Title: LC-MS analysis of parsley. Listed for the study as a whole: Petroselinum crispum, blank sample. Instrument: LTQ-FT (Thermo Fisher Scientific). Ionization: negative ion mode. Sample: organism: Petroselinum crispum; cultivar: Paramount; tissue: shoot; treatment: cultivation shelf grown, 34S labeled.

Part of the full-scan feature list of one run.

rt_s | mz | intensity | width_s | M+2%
2854 | 1041.405 | 3.4e4 | 14 | -
2854 | 1190.773 | 2.9e4 | 12 | -
2854 | 991.441 | 2.8e4 | 9 | -
2854 | 1143.492 | 2.7e4 | 11 | -
2854 | 467.221 | 2.6e4 | 16 | -
2854 | 973.390 | 2.3e4 | 9 | -
2856 | 1327.431 | 8.0e4 | 12 | -
2856 | 993.478 | 7.9e4 | 12 | -
2856 | 1013.410 | 4.6e4 | 10 | -
2856 | 649.292 | 3.9e4 | 20 | -
2856 | 841.409 | 3.7e4 | 12 | -
2856 | 1304.320 | 3.7e4 | 10 | -
2856 | 573.183 | 3.5e4 | 22 | -
2856 | 1073.376 | 3.5e4 | 10 | -
2856 | 591.193 | 3.2e4 | 10 | -
2856 | 1043.423 | 2.7e4 | 16 | -
2856 | 989.556 | 2.5e4 | 7 | -
2856 | 957.418 | 2.3e4 | 9 | -
2856 | 671.276 | 2.2e4 | 16 | -
2859 | 918.326 | 7.9e4 | 14 | -
2859 | 939.372 | 5.2e4 | 10 | -
2859 | 815.356 | 4.5e4 | 14 | -
2859 | 911.415 | 4.1e4 | 10 | -
2859 | 877.430 | 3.1e4 | 12 | -
2861 | 1255.303 | 5.7e4 | 18 | -
2861 | 614.134 | 5.7e4 | 34 | -
2861 | 777.224 | 4.8e4 | 16 | -
2861 | 789.599 | 3.0e4 | 26 | -
2861 | 1442.442 | 3.0e4 | 10 | -
2861 | 681.369 | 2.8e4 | 19 | -
2861 | 520.090 | 2.6e4 | 18 | -
2861 | 670.716 | 2.3e4 | 18 | -
2861 | 502.479 | 2.2e4 | 22 | -
2864 | 1100.255 | 7.7e4 | 12 | -
2864 | 649.118 | 7.2e4 | 12 | -
2864 | 1301.799 | 6.5e4 | 41 | -
2864 | 997.284 | 5.6e4 | 18 | -
2864 | 615.193 | 3.5e4 | 17 | -
2864 | 841.135 | 3.3e4 | 98 | -
2866 | 1121.300 | 8.5e4 | 13 | -
2866 | 1066.315 | 6.6e4 | 11 | -
2866 | 649.109 | 3.7e4 | 16 | -
2866 | 690.884 | 3.4e4 | 27 | -
2866 | 480.816 | 3.3e4 | 96 | -
2868 | 606.142 | 2.9e4 | 11 | -
2868 | 516.729 | 2.2e4 | 22 | -
2870 | 1122.376 | 7.5e4 | 56 | -
2870 | 751.778 | 4.3e4 | 54 | -
2870 | 745.548 | 3.5e4 | 48 | -
2870 | 481.781 | 3.3e4 | 49 | -
2870 | 448.542 | 3.0e4 | 58 | -
2870 | 649.101 | 2.6e4 | 30 | -
2870 | 327.689 | 2.4e4 | 27 | -
2870 | 977.224 | 2.3e4 | 41 | -
2872 | 747.096 | 1.1e5 | 58 | -
2872 | 748.650 | 9.6e4 | 54 | -
2872 | 847.073 | 6.4e4 | 96 | -
2872 | 483.723 | 6.2e4 | 52 | -
2872 | 1381.793 | 5.4e4 | 27 | -
2872 | 1299.629 | 5.1e4 | 32 | -
2872 | 690.899 | 4.6e4 | 33 | -
2872 | 1107.967 | 3.9e4 | 20 | -
2872 | 516.236 | 3.8e4 | 98 | -
2872 | 749.429 | 3.5e4 | 57 | -
2872 | 564.279 | 3.0e4 | 92 | -
2872 | 750.993 | 2.9e4 | 29 | -
2872 | 519.965 | 2.9e4 | 77 | -
2872 | 522.228 | 2.7e4 | 21 | -
2872 | 450.789 | 2.7e4 | 75 | -
2872 | 651.130 | 2.5e4 | 24 | -
2872 | 345.453 | 2.3e4 | 14 | -
2874 | 750.211 | 1.2e5 | 54 | -
2874 | 967.429 | 1.1e5 | 48 | -
2874 | 561.200 | 9.0e4 | 98 | -
2874 | 560.326 | 8.6e4 | 94 | -
2874 | 481.137 | 8.0e4 | 94 | -
2874 | 563.837 | 7.6e4 | 96 | -
2874 | 1348.941 | 5.8e4 | 94 | -
2874 | 615.795 | 5.8e4 | 54 | -
2874 | 483.074 | 5.5e4 | 56 | -
2874 | 1343.905 | 5.4e4 | 41 | -
2874 | 1354.017 | 5.2e4 | 58 | -
2874 | 519.589 | 5.1e4 | 90 | -
2874 | 561.638 | 4.6e4 | 52 | -
2874 | 1299.960 | 4.4e4 | 27 | -
2874 | 450.507 | 4.3e4 | 54 | -
2874 | 562.515 | 4.0e4 | 92 | -
2874 | 559.455 | 4.0e4 | 98 | -
2874 | 517.349 | 3.8e4 | 98 | -
2874 | 840.154 | 3.7e4 | 71 | -
2874 | 960.972 | 3.6e4 | 52 | -
2874 | 449.944 | 3.4e4 | 52 | -
2874 | 527.077 | 2.7e4 | 58 | -
2874 | 1059.358 | 2.5e4 | 16 | -
2876 | 516.977 | 1.1e5 | 94 | -
2876 | 677.026 | 1.0e5 | 52 | -
2876 | 649.119 | 1.0e5 | 29 | -
2876 | 959.691 | 9.8e4 | 54 | -
2876 | 675.755 | 8.3e4 | 92 | -
2876 | 614.167 | 7.9e4 | 8 | -
2876 | 610.573 | 7.7e4 | 94 | -
2876 | 518.467 | 6.9e4 | 92 | -
2876 | 1301.211 | 6.4e4 | 23 | -
2876 | 839.174 | 6.2e4 | 100 | -
2876 | 671.970 | 6.1e4 | 56 | -
2876 | 846.078 | 6.1e4 | 96 | -
2876 | 966.131 | 5.8e4 | 45 | -
2876 | 518.840 | 5.7e4 | 100 | -
2876 | 479.854 | 5.7e4 | 96 | -
2876 | 613.695 | 4.7e4 | 104 | -
2876 | 560.763 | 4.7e4 | 92 | -
2876 | 649.164 | 4.5e4 | 41 | -
2876 | 845.085 | 4.4e4 | 56 | -
2876 | 520.717 | 4.3e4 | 64 | -
2876 | 674.489 | 3.8e4 | 96 | -
2876 | 520.341 | 3.7e4 | 62 | -
2876 | 480.174 | 3.4e4 | 62 | -
2876 | 520.968 | 3.2e4 | 50 | -
2876 | 963.545 | 2.9e4 | 54 | -
2876 | 517.597 | 2.9e4 | 56 | -
2876 | 1043.325 | 2.7e4 | 21 | -
2876 | 649.170 | 2.7e4 | 21 | -
2876 | 1300.736 | 2.4e4 | 25 | -
2876 | 325.147 | 2.3e4 | 25 | -
2878 | 612.651 | 1.1e5 | 100 | -
2878 | 1124.128 | 1.0e5 | 48 | -
2878 | 1120.628 | 1.0e5 | 50 | -
2878 | 1127.650 | 8.9e4 | 50 | -
2878 | 614.148 | 8.7e4 | 48 | -
2878 | 690.920 | 8.2e4 | 43 | -
2878 | 673.227 | 7.0e4 | 62 | -
2878 | 552.738 | 6.6e4 | 41 | -
2878 | 1125.886 | 6.1e4 | 56 | -
2878 | 1105.462 | 5.4e4 | 25 | -
2878 | 482.104 | 5.0e4 | 94 | -
2878 | 518.094 | 4.7e4 | 92 | -
2878 | 789.626 | 4.6e4 | 54 | -
2878 | 345.465 | 4.1e4 | 35 | -
2878 | 1118.887 | 4.0e4 | 48 | -
2878 | 368.496 | 3.6e4 | 28 | -
2878 | 1129.419 | 3.6e4 | 84 | -
2878 | 1299.369 | 3.5e4 | 21 | -
2878 | 608.159 | 3.3e4 | 32 | -
2878 | 325.144 | 3.2e4 | 33 | -
2878 | 559.890 | 3.2e4 | 62 | -
2878 | 974.166 | 3.1e4 | 23 | -
2878 | 394.817 | 3.0e4 | 17 | -
2878 | 450.225 | 2.2e4 | 36 | -
2880 | 1033.284 | 1.2e5 | 19 | -
2880 | 690.909 | 7.3e4 | 56 | -
2880 | 480.495 | 4.8e4 | 69 | -
2880 | 502.489 | 3.4e4 | 28 | -
2880 | 564.722 | 3.1e4 | 94 | -
2880 | 481.458 | 2.9e4 | 25 | -
2880 | 516.730 | 2.7e4 | 44 | -
2880 | 613.271 | 2.5e4 | 26 | -
2880 | 954.597 | 2.3e4 | 25 | -
2882 | 1105.442 | 4.8e4 | 39 | -
2882 | 368.498 | 3.1e4 | 32 | -
2882 | 921.206 | 2.9e4 | 36 | -
2882 | 345.468 | 2.5e4 | 25 | -
2882 | 451.072 | 2.3e4 | 98 | -
2884 | 614.159 | 6.6e4 | 29 | -
2884 | 552.745 | 5.3e4 | 31 | -
2884 | 921.226 | 3.2e4 | 25 | -
2884 | 448.263 | 2.5e4 | 19 | -
2886 | 605.138 | 4.9e4 | 23 | -
2886 | 650.128 | 4.4e4 | 30 | -
2886 | 539.213 | 3.8e4 | 15 | -
2886 | 567.339 | 3.0e4 | 30 | -
2889 | 613.250 | 4.2e4 | 17 | -
2889 | 1299.704 | 3.2e4 | 29 | -
2891 | 649.158 | 7.2e4 | 43 | -
2891 | 606.143 | 3.4e4 | 26 | -
2891 | 650.122 | 2.8e4 | 20 | -
2891 | 541.229 | 2.2e4 | 11 | -
2893 | 974.179 | 5.6e4 | 17 | -
2893 | 129.830 | 3.7e4 | 28 | -
2893 | 712.136 | 2.7e4 | 20 | -
2893 | 605.318 | 2.4e4 | 10 | -
2895 | 449.382 | 2.2e4 | 13 | -
2897 | 783.162 | 5.6e4 | 49 | -
2897 | 939.268 | 4.0e4 | 15 | -
2897 | 695.349 | 3.1e4 | 29 | -
2897 | 533.094 | 2.3e4 | 13 | -
2897 | 327.691 | 2.2e4 | 22 | -
2899 | 719.183 | 1.1e5 | 17 | -
2899 | 417.177 | 3.9e4 | 15 | -
2899 | 502.478 | 3.6e4 | 17 | -
2899 | 325.138 | 2.7e4 | 55 | -
2899 | 1009.235 | 2.6e4 | 13 | -
2899 | 368.487 | 2.5e4 | 27 | -
2902 | 1246.366 | 5.8e4 | 17 | -
2902 | 1213.255 | 2.4e4 | 12 | -
2904 | 1095.322 | 9.6e4 | 14 | -
2904 | 1105.343 | 8.9e4 | 16 | -
2904 | 467.214 | 3.8e4 | 34 | -
2904 | 1029.310 | 3.7e4 | 8 | -
2904 | 640.204 | 2.7e4 | 16 | -
2906 | 1097.339 | 6.6e4 | 16 | -
2906 | 489.198 | 2.5e4 | 29 | -
2906 | 1089.370 | 2.2e4 | 10 | -
2908 | 1359.816 | 1.3e5 | 12 | 13
2908 | 813.173 | 7.1e4 | 18 | -
2908 | 1111.260 | 5.7e4 | 21 | 29
2908 | 551.198 | 4.1e4 | 21 | -
2910 | 1147.377 | 4.2e4 | 18 | -
2910 | 742.147 | 3.3e4 | 14 | -
2910 | 1105.467 | 2.7e4 | 23 | -
2910 | 411.202 | 2.5e4 | 14 | -
2912 | 457.208 | 4.5e4 | 16 | -
2912 | 921.303 | 2.5e4 | 10 | -
2912 | 507.114 | 2.4e4 | 12 | -
2914 | 614.147 | 4.3e4 | 14 | -
2914 | 1021.238 | 2.9e4 | 36 | -
2914 | 889.240 | 2.7e4 | 8 | -
2914 | 502.486 | 2.4e4 | 40 | -
2916 | 1125.367 | 8.2e4 | 14 | -
2916 | 545.188 | 6.2e4 | 12 | -
2916 | 1179.344 | 3.7e4 | 11 | -
2916 | 445.208 | 3.1e4 | 11 | -
2916 | 755.407 | 2.7e4 | 12 | -
2918 | 873.340 | 1.2e5 | 13 | -
2918 | 491.213 | 1.2e5 | 14 | -
2918 | 1024.347 | 9.6e4 | 13 | -
2918 | 625.308 | 4.2e4 | 22 | -
2918 | 927.314 | 3.9e4 | 11 | -
2920 | 1007.195 | 4.3e4 | 16 | -
2920 | 633.182 | 3.8e4 | 19 | -
2920 | 327.034 | 2.6e4 | 19 | -
2920 | 345.457 | 2.6e4 | 11 | -
2920 | 1351.473 | 2.4e4 | 28 | -
2922 | 637.177 | 9.3e4 | 24 | -
2922 | 1111.301 | 6.8e4 | 24 | -
2922 | 1360.223 | 4.8e4 | 34 | -
2922 | 561.146 | 3.5e4 | 24 | -
2922 | 843.293 | 2.4e4 | 14 | -
2924 | 690.926 | 4.1e4 | 28 | -
2924 | 893.719 | 3.3e4 | 21 | -
2924 | 135.833 | 2.9e4 | 28 | -
2924 | 679.178 | 2.7e4 | 40 | -
2926 | 429.140 | 1.2e5 | 22 | -
2926 | 855.232 | 1.1e5 | 18 | 16
2926 | 473.130 | 3.9e4 | 22 | -
2926 | 855.285 | 2.4e4 | 14 | -
2928 | 1127.380 | 4.9e4 | 10 | -
2928 | 1107.218 | 3.7e4 | 22 | -
2928 | 482.427 | 2.8e4 | 70 | -
2928 | 635.148 | 2.3e4 | 8 | -
2930 | 875.356 | 6.7e4 | 13 | -
2930 | 493.229 | 6.2e4 | 13 | -
2930 | 1361.250 | 2.9e4 | 28 | -
2930 | 179.071 | 2.8e4 | 24 | -
2930 | 871.324 | 2.7e4 | 16 | -
2932 | 614.160 | 5.9e4 | 13 | -
2932 | 690.933 | 5.2e4 | 10 | -
2932 | 345.470 | 3.3e4 | 10 | -
2932 | 502.498 | 3.2e4 | 10 | -
2932 | 787.267 | 3.2e4 | 17 | -
2932 | 679.117 | 2.9e4 | 38 | 30
2932 | 368.500 | 2.7e4 | 11 | -
2932 | 1107.330 | 2.5e4 | 22 | -
2934 | 1020.737 | 8.2e4 | 36 | -
2934 | 949.465 | 3.7e4 | 11 | -
2934 | 1108.243 | 3.7e4 | 21 | -
2934 | 567.339 | 3.4e4 | 17 | -
2934 | 680.131 | 3.0e4 | 21 | -
2934 | 1201.494 | 2.9e4 | 15 | -
2934 | 893.217 | 2.9e4 | 17 | -
2936 | 679.183 | 2.3e4 | 34 | -
2936 | 921.202 | 2.2e4 | 10 | -
2937 | 1171.375 | 7.7e4 | 12 | -
2937 | 919.346 | 4.7e4 | 14 | -
2937 | 520.090 | 2.3e4 | 71 | -
2937 | 345.462 | 2.3e4 | 26 | -
2939 | 679.128 | 6.9e4 | 59 | -
2939 | 690.907 | 4.6e4 | 14 | -
2939 | 677.299 | 2.3e4 | 16 | -
2941 | 1169.506 | 3.9e4 | 8 | -
2941 | 811.305 | 3.2e4 | 12 | -
2941 | 575.198 | 2.9e4 | 16 | -
2944 | 1355.574 | 6.3e4 | 10 | 50
2944 | 731.093 | 4.6e4 | 19 | -
2944 | 565.323 | 4.2e4 | 16 | -
2944 | 1327.432 | 3.4e4 | 14 | -
2944 | 693.277 | 2.3e4 | 16 | -
2946 | 789.622 | 3.0e4 | 16 | -
2948 | 614.164 | 3.9e4 | 11 | -
2950 | 596.214 | 9.9e4 | 19 | -
2950 | 837.340 | 4.4e4 | 11 | -
2950 | 593.152 | 4.2e4 | 23 | -
2950 | 575.141 | 3.4e4 | 15 | -
2950 | 1123.501 | 2.5e4 | 11 | -
2951 | 1125.369 | 9.3e4 | 13 | -
2951 | 455.213 | 8.6e4 | 15 | -
2951 | 873.340 | 6.9e4 | 13 | -
2951 | 445.208 | 5.0e4 | 13 | -
2951 | 1089.368 | 4.8e4 | 13 | -
2951 | 1413.435 | 4.2e4 | 9 | 33
2951 | 651.146 | 3.7e4 | 9 | -
2951 | 1331.310 | 3.5e4 | 26 | -
2951 | 515.151 | 2.8e4 | 20 | -
2951 | 683.385 | 2.2e4 | 22 | -
2951 | 1320.364 | 2.2e4 | 15 | -
2953 | 1163.276 | 1.0e5 | 14 | -
2953 | 409.208 | 3.4e4 | 11 | -
2953 | 1095.358 | 3.1e4 | 11 | -
2953 | 511.240 | 2.9e4 | 22 | -
2953 | 1243.304 | 2.8e4 | 16 | -
2953 | 1415.806 | 2.4e4 | 13 | -
2955 | 753.391 | 5.6e4 | 16 | 21
2955 | 1133.265 | 4.5e4 | 16 | -
2955 | 931.252 | 3.7e4 | 11 | -
2955 | 1387.303 | 3.0e4 | 14 | -
2955 | 1047.228 | 2.9e4 | 12 | -
2957 | 1329.303 | 1.2e5 | 31 | -
2957 | 511.146 | 6.4e4 | 22 | -
2957 | 1032.223 | 5.6e4 | 18 | -
2957 | 614.145 | 4.0e4 | 13 | -
2957 | 552.732 | 2.8e4 | 9 | -
2957 | 789.613 | 2.2e4 | 18 | -
2958 | 1137.370 | 5.7e4 | 16 | -
2958 | 565.214 | 2.4e4 | 16 | -
2958 | 1101.369 | 2.3e4 | 12 | -
2958 | 885.339 | 2.3e4 | 14 | -
2960 | 736.125 | 3.5e4 | 17 | -
2960 | 1443.302 | 2.2e4 | 9 | -
2962 | 1103.218 | 9.7e4 | 11 | -
2962 | 1075.223 | 9.6e4 | 14 | -
2962 | 1385.294 | 8.5e4 | 16 | -
2962 | 1299.293 | 4.0e4 | 39 | -
2962 | 421.208 | 3.9e4 | 12 | -
2962 | 587.141 | 3.4e4 | 18 | -
2962 | 1189.255 | 3.2e4 | 12 | -
2962 | 1471.294 | 3.0e4 | 14 | 40
2962 | 879.424 | 2.7e4 | 9 | -
2962 | 1017.217 | 2.2e4 | 15 | -
2964 | 1193.359 | 8.4e4 | 13 | 24
2964 | 413.218 | 7.8e4 | 17 | -
2964 | 459.224 | 7.1e4 | 15 | -
2964 | 692.141 | 6.9e4 | 18 | -
2964 | 1060.218 | 6.0e4 | 14 | -
2964 | 735.643 | 4.0e4 | 13 | -
2964 | 735.159 | 3.4e4 | 16 | -
2964 | 695.349 | 3.2e4 | 18 | -
2964 | 1138.374 | 3.2e4 | 14 | -
2964 | 915.424 | 2.5e4 | 18 | -
2964 | 552.740 | 2.4e4 | 18 | -
2965 | 651.156 | 8.5e4 | 49 | -
2965 | 1107.358 | 4.0e4 | 19 | -
2965 | 613.272 | 3.5e4 | 15 | -
2965 | 691.261 | 3.2e4 | 19 | -
2965 | 614.137 | 3.0e4 | 7 | -
2965 | 552.723 | 2.6e4 | 7 | -
2967 | 453.104 | 6.1e4 | 13 | -
2967 | 905.440 | 4.6e4 | 13 | -
2967 | 690.904 | 2.5e4 | 7 | -
2967 | 635.256 | 2.5e4 | 15 | -
2969 | 483.209 | 6.4e4 | 17 | -
2971 | 993.289 | 7.5e4 | 13 | -
2971 | 699.166 | 2.9e4 | 15 | -
2971 | 1300.297 | 2.5e4 | 41 | -
2971 | 593.282 | 2.2e4 | 15 | -
2973 | 607.204 | 6.2e4 | 13 | -
2973 | 591.172 | 3.3e4 | 15 | -
2973 | 841.408 | 2.7e4 | 19 | -
2975 | 789.282 | 5.2e4 | 15 | -
2975 | 933.268 | 3.7e4 | 15 | -
2977 | 1097.374 | 1.2e5 | 19 | 22
2977 | 1127.385 | 5.6e4 | 19 | 25
2977 | 510.219 | 2.4e4 | 13 | -
2978 | 607.334 | 8.8e4 | 17 | -
2978 | 915.445 | 8.6e4 | 11 | 14
2978 | 689.302 | 3.6e4 | 15 | -
2978 | 1117.363 | 2.7e4 | 17 | -
2978 | 777.225 | 2.7e4 | 17 | -
2978 | 1147.376 | 2.5e4 | 11 | -
2978 | 689.172 | 2.4e4 | 23 | -
2978 | 831.273 | 2.2e4 | 17 | -
2980 | 1183.375 | 3.8e4 | 21 | 24
2980 | 647.236 | 2.3e4 | 86 | -
2982 | 489.198 | 6.5e4 | 21 | -
2982 | 609.146 | 5.2e4 | 35 | -
2986 | 1060.218 | 2.4e4 | 11 | -
2988 | 711.308 | 9.2e4 | 19 | 9
2988 | 481.229 | 8.7e4 | 15 | -
2988 | 563.141 | 3.8e4 | 47 | -
2988 | 519.317 | 2.3e4 | 13 | -
2990 | 565.323 | 8.7e4 | 15 | -
2990 | 703.282 | 6.1e4 | 13 | -
2990 | 539.214 | 2.9e4 | 36 | -
2992 | 551.141 | 4.2e4 | 17 | -
2993 | 681.370 | 1.2e5 | 37 | 7
2993 | 653.172 | 9.9e4 | 14 | 9
2993 | 419.192 | 3.7e4 | 18 | -
2993 | 607.167 | 2.6e4 | 14 | -
2997 | 1125.275 | 9.8e4 | 12 | 24
2997 | 481.172 | 8.7e4 | 16 | -
2997 | 421.208 | 3.7e4 | 12 | -
2997 | 1009.321 | 3.7e4 | 10 | -
